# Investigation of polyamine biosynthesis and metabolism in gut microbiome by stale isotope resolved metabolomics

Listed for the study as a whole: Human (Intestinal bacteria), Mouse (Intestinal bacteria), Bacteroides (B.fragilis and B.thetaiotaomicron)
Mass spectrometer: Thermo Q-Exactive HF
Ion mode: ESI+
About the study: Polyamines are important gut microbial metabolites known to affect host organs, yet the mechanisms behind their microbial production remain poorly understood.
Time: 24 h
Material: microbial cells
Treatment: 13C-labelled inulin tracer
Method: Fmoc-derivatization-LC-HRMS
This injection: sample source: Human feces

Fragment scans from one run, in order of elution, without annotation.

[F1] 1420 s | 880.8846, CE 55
strong (>30%): 121.0117 153.1478 199.8538 460.3365 870.8688

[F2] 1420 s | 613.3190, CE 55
strong (>30%): 55.6492 58.1900 62.3783 65.5896 73.9422 78.6585 110.3114 203.3071 204.6081

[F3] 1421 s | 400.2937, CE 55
strong (>30%): 69.0917 166.1688 186.1525 305.3496

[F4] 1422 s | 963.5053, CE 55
strong (>30%): 73.9943 102.1235 113.9761 174.9410 182.8833 384.9322 395.7779 440.7179 651.8227 662.2462 663.1040 675.7726 676.6409

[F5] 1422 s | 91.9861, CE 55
strong (>30%): 51.9989 52.0352 54.0587 55.9750 59.9309 64.8940 66.9328 73.8936 77.0006 83.0707 89.0876

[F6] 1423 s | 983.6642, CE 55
strong (>30%): 71.0146 71.7876 83.8454 89.4245 167.4394 407.2311

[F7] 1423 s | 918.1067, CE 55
strong (>30%): 107.9966 390.7197 437.8712 516.3607

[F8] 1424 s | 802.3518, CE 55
strong (>30%): 224.8049 369.7614 427.9008 576.7853

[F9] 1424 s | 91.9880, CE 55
strong (>30%): 54.0254 59.7631 77.2145

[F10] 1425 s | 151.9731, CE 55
strong (>30%): 84.9143 88.9116 97.0198 137.1561

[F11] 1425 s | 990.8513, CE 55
strong (>30%): 224.0027 228.2767 395.9637 461.5071

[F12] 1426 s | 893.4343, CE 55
strong (>30%): 149.1104 311.8189 331.6845 353.3803

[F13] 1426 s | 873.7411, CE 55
strong (>30%): 65.2063 72.3021 84.6106 95.6339 102.1861 217.2008 632.4848

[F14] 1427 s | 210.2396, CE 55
strong (>30%): 56.4624 70.0919 202.1839

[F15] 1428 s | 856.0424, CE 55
strong (>30%): 235.0520 240.9441 290.2052 340.8124 483.8771 719.9669

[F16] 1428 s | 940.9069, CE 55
strong (>30%): 85.9545 116.9271 165.0383 280.9150 492.5298 509.5192 582.8515 641.8176 871.8950

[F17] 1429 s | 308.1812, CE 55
strong (>30%): 57.0967 77.6229 97.9112 126.5262 130.6570 159.7379

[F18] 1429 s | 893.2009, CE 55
strong (>30%): 182.8807 241.1346 247.3130 579.3723 610.8730 643.7219 743.6074

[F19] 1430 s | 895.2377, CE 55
strong (>30%): 67.5000 70.4607 331.6765 418.8297 561.9882

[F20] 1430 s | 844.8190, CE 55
strong (>30%): 60.0501 373.1190 546.1848 755.7337 803.3275

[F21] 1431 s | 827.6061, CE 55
strong (>30%): 116.9531 177.2109 398.0291 450.2614

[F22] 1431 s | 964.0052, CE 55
strong (>30%): 89.0263 161.1044 358.0543 451.4420 638.9379 697.3900

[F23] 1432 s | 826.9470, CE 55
strong (>30%): 108.9887 256.8330 327.1869 346.8833 454.4043

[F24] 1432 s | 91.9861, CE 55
strong (>30%): 56.2330 58.1526 77.8746 80.2978

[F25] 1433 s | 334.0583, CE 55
strong (>30%): 59.4103 116.6860

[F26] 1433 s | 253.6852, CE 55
strong (>30%): 50.7597 51.1751 52.3716 63.8898 113.1241 210.8521

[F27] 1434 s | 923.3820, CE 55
strong (>30%): 71.9429 97.8976 186.2331 397.0531 426.1946

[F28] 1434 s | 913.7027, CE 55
strong (>30%): 66.0221 111.9600 173.0736 182.9610 220.0155 273.3229 336.7653

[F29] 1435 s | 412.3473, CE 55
strong (>30%): 137.9149 159.9030 187.9352 345.3549

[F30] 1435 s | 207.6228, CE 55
strong (>30%): 60.8197 86.8326 88.7489 88.9212 161.4819 194.4229

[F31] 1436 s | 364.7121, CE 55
strong (>30%): 66.9258 85.9529 219.9997 289.1794

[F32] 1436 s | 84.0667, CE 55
strong (>30%): 53.0581 72.7432 75.0413 75.2444 75.7871

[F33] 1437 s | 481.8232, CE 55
strong (>30%): 139.1509 163.0306 180.1481 270.8158

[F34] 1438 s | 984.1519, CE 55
strong (>30%): 78.9613 302.9654 363.1077 535.8724 540.7653 944.9801

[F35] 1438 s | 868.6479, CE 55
strong (>30%): 112.1329 124.9305 236.0392 257.1222 313.2136 591.6746 610.9609 774.4800

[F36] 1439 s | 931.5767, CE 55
strong (>30%): 65.4901 65.7901 68.4968 71.2450 74.2880 134.4397 252.7203

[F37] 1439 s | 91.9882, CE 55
strong (>30%): 51.8292 53.9115 65.4729 69.5464 70.5230 70.6784 74.4568

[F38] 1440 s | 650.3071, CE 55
strong (>30%): 164.1818 177.9311 379.1819

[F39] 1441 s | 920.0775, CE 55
strong (>30%): 74.9500 126.9348 155.1943 158.1949 209.9005

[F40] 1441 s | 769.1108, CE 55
strong (>30%): 53.8111 55.3726 68.2327 75.5598 95.7370 108.7244 118.3591 147.9996 154.7584 160.3872 703.9357

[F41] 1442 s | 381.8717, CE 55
strong (>30%): 58.0903 101.0485 109.9572 240.7911 314.3581

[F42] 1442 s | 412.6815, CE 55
strong (>30%): 99.8756 124.0687 170.9657 237.2781 360.3309

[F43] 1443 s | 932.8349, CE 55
strong (>30%): 70.3440 75.4728 82.9594 108.8682 116.6114 123.8160 124.6863 174.7159

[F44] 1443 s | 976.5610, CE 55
strong (>30%): 79.1785 105.3018 292.3214 299.7176

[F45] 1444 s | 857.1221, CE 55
strong (>30%): 91.0589 156.1487 480.2140 563.1155

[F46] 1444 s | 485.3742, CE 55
strong (>30%): 68.5322 73.5895 80.2685 81.6593 156.2625 157.5375 254.1320

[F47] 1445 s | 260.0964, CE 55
strong (>30%): 52.6777 53.5969 62.2900 64.5190 67.8275 69.9575 243.2326

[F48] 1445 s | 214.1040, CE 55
strong (>30%): 54.9131 85.8811 89.0301 117.9354 129.1494

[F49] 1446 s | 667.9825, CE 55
strong (>30%): 51.3251 53.1003 77.6604 81.2921 96.6868 100.7651 132.7796 153.3517 157.3519 174.3331 187.6358 193.6458 227.6306

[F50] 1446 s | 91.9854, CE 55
strong (>30%): 52.9492 55.5815 66.9532 85.1658

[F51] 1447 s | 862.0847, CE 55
strong (>30%): 507.1445 590.2036 658.0696 710.1398 717.7904

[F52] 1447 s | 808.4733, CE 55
strong (>30%): 118.0097 153.9937 177.0490 644.4935

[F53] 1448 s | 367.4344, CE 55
strong (>30%): 56.6488 74.2091 74.3839 168.2673 199.4234 294.4429 317.7142

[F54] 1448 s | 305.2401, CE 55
strong (>30%): 54.0353 131.8915 137.0028 265.0798

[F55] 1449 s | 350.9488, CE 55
strong (>30%): 50.2232 52.5604 52.7759 56.8279 64.7128 65.6291 116.8837 295.0371

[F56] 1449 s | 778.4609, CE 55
strong (>30%): 56.9577 69.9859 252.3065 466.7484 483.9966 580.9465 710.4981

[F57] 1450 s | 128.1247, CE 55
strong (>30%): 58.1064 63.9078 71.3597 73.4253 90.8998 108.2834 123.1163

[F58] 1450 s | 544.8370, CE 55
strong (>30%): 118.0077 196.0200 201.6127 487.6840

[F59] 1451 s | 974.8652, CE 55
strong (>30%): 159.1937 177.7849 282.8718 837.6680

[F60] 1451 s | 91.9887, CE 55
strong (>30%): 50.5442 63.6406
